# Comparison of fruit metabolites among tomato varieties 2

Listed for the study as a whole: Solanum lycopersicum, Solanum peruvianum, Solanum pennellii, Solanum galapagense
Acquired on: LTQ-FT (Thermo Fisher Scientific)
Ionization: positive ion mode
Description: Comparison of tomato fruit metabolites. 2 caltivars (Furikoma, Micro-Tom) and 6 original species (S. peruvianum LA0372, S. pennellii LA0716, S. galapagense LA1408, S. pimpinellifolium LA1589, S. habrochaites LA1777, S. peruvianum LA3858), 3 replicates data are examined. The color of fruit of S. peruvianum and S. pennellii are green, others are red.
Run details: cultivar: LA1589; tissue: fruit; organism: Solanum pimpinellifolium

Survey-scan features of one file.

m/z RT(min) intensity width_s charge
324.207 33.90 7.0e3 22 -
294.264 33.93 2.7e4 10 -
404.205 33.99 2.1e4 10 -
309.998 33.99 1.7e4 73 -
207.159 33.99 9.2e3 23 -
271.188 34.05 7.8e4 10 -
336.275 34.05 1.4e4 17 -
1495.786 34.05 1.1e4 20 -
404.207 34.08 7.8e4 10 -
762.211 34.08 6.3e4 14 1
294.264 34.08 5.4e4 20 -
842.437 34.08 1.9e4 7 -
810.875 34.08 1.1e4 14 -
759.556 34.08 1.0e4 24 -
764.192 34.08 6.9e3 7 -
271.188 34.10 7.1e4 5 1
790.380 34.10 4.5e4 10 1
995.455 34.10 4.1e4 14 1
287.162 34.10 2.7e4 21 -
811.309 34.10 1.8e4 10 -
266.230 34.13 4.8e4 19 -
249.204 34.13 3.2e4 12 -
810.397 34.13 3.0e4 20 2
810.935 34.13 1.1e4 128 -
379.043 34.13 6.4e3 30 -
280.248 34.16 3.9e4 21 -
198.185 34.16 1.2e4 9 -
271.188 34.19 7.7e4 10 1
267.236 34.19 6.3e4 21 -
1123.634 34.19 6.7e3 10 -
379.039 34.22 7.7e4 7 -
236.184 34.22 7.1e4 20 -
142.097 34.22 3.5e4 12 -
758.553 34.22 2.1e4 63 -
760.576 34.22 1.7e4 116 -
382.029 34.22 1.4e4 19 -
1121.568 34.25 2.0e4 7 -
541.281 34.28 3.5e4 62 -
381.036 34.28 2.5e4 65 -
294.260 34.28 7.4e3 20 -
